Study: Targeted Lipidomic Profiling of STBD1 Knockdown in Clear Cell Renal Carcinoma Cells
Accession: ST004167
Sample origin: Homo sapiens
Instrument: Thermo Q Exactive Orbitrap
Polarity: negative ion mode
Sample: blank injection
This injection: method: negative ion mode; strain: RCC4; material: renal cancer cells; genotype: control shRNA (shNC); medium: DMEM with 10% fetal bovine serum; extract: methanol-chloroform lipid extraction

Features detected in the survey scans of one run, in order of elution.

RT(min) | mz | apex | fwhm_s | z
15.68 | 764.772 | 1.5e4 | 39 | -
15.68 | 574.849 | 1.1e4 | 13 | -
15.71 | 1439.996 | 6.9e4 | 10 | 1
15.71 | 548.783 | 1.3e4 | 16 | -
15.71 | 331.177 | 1.2e4 | 29 | -
15.74 | 716.841 | 1.9e4 | 11 | -
15.74 | 1565.962 | 1.3e4 | 83 | -
15.74 | 1665.953 | 1.2e4 | 16 | -
15.76 | 1397.946 | 1.8e4 | 15 | 1
15.76 | 230.049 | 1.5e4 | 39 | -
15.76 | 1467.014 | 1.4e4 | 8 | -
15.79 | 1517.965 | 6.1e4 | 11 | 1
15.79 | 1375.963 | 6.0e4 | 8 | 1
15.79 | 267.848 | 2.4e4 | 147 | -
15.79 | 1653.942 | 2.2e4 | 11 | -
15.79 | 255.124 | 1.9e4 | 39 | -
15.79 | 1559.943 | 1.8e4 | 11 | -
15.79 | 232.931 | 1.6e4 | 47 | -
15.79 | 212.785 | 1.6e4 | 73 | -
15.79 | 225.149 | 1.5e4 | 100 | -
15.79 | 585.831 | 1.3e4 | 77 | -
15.79 | 299.187 | 1.3e4 | 85 | -
15.79 | 200.940 | 1.2e4 | 75 | -
15.79 | 346.882 | 1.1e4 | 15 | -
15.79 | 329.234 | 1.1e4 | 10 | -
15.82 | 675.497 | 1.0e5 | 187 | -
15.82 | 647.466 | 1.0e5 | 217 | -
15.82 | 1423.962 | 6.8e4 | 10 | 1
15.82 | 795.595 | 3.3e4 | 8 | 1
15.82 | 1585.950 | 3.2e4 | 11 | 1
15.82 | 1507.935 | 3.1e4 | 10 | 1
15.82 | 715.454 | 2.7e4 | 123 | -
15.82 | 1491.951 | 2.0e4 | 11 | 1
15.82 | 279.857 | 2.0e4 | 149 | -
15.82 | 674.485 | 1.6e4 | 79 | -
15.82 | 489.278 | 1.6e4 | 57 | -
15.82 | 493.242 | 1.6e4 | 34 | -
15.82 | 317.966 | 1.4e4 | 10 | -
15.82 | 503.141 | 1.3e4 | 10 | -
15.82 | 298.247 | 1.3e4 | 198 | -
15.82 | 351.135 | 1.2e4 | 29 | -
15.82 | 308.909 | 1.1e4 | 19 | -
15.84 | 805.624 | 8.4e4 | 11 | 1
15.84 | 1543.981 | 6.9e4 | 8 | 1
15.84 | 315.834 | 3.8e4 | 106 | -
15.84 | 1533.951 | 3.3e4 | 10 | 1
15.84 | 1611.969 | 3.1e4 | 8 | 1
15.84 | 474.286 | 3.0e4 | 115 | -
15.84 | 214.783 | 2.5e4 | 31 | -
15.84 | 216.780 | 2.4e4 | 47 | -
15.84 | 1601.938 | 1.8e4 | 6 | 1
15.84 | 1679.958 | 1.7e4 | 10 | 1
15.84 | 1644.915 | 1.5e4 | 8 | -
15.84 | 1575.921 | 1.4e4 | 11 | 1
15.84 | 239.092 | 1.2e4 | 55 | -
15.84 | 220.845 | 1.1e4 | 19 | -
15.87 | 851.788 | 1.5e4 | 11 | -
15.87 | 677.504 | 1.2e4 | 60 | -
15.87 | 212.092 | 1.2e4 | 75 | -
15.87 | 744.488 | 1.2e4 | 97 | -
15.90 | 1481.030 | 4.7e4 | 18 | 1
15.90 | 1502.007 | 2.2e4 | 15 | 1
15.90 | 325.862 | 2.2e4 | 62 | -
15.90 | 270.216 | 1.9e4 | 121 | -
15.90 | 212.911 | 1.4e4 | 49 | -
15.90 | 263.889 | 1.3e4 | 47 | -
15.92 | 1092.902 | 5.5e4 | 8 | 1
15.92 | 1118.917 | 5.5e4 | 5 | -
15.92 | 1108.889 | 3.5e4 | 7 | -
15.92 | 1082.874 | 3.4e4 | 8 | 1
15.92 | 511.885 | 1.4e4 | 122 | -
15.92 | 221.082 | 1.2e4 | 70 | -
15.92 | 811.472 | 1.2e4 | 65 | -
15.95 | 1442.012 | 9.7e4 | 8 | 1
15.95 | 1415.995 | 3.1e4 | 15 | 1
15.95 | 1463.995 | 2.7e4 | 11 | 1
15.95 | 1468.025 | 2.0e4 | 10 | 1
15.95 | 354.849 | 1.7e4 | 16 | -
15.95 | 223.839 | 1.7e4 | 161 | -
15.95 | 1437.979 | 1.4e4 | 7 | -
15.95 | 335.052 | 1.2e4 | 29 | -
15.98 | 265.851 | 2.9e4 | 169 | -
15.98 | 776.815 | 1.1e4 | 15 | -
16.01 | 774.801 | 1.6e4 | 20 | -
16.01 | 488.885 | 1.6e4 | 44 | -
16.01 | 325.202 | 1.6e4 | 67 | -
16.01 | 619.435 | 1.1e4 | 11 | -
16.03 | 309.172 | 1.5e4 | 37 | -
16.06 | 473.283 | 8.9e4 | 61 | -
16.06 | 1520.985 | 2.7e4 | 7 | -
16.06 | 1561.953 | 2.6e4 | 5 | -
16.06 | 1613.985 | 2.5e4 | 7 | 1
16.06 | 1509.949 | 1.5e4 | 12 | 1
16.06 | 222.077 | 1.2e4 | 21 | -
16.06 | 218.778 | 1.2e4 | 28 | -
16.06 | 643.851 | 1.2e4 | 50 | -
16.09 | 1425.979 | 1.1e5 | 10 | 1
16.09 | 1451.993 | 9.7e4 | 10 | 1
16.09 | 221.842 | 7.6e4 | 200 | -
16.09 | 1545.997 | 4.9e4 | 13 | 1
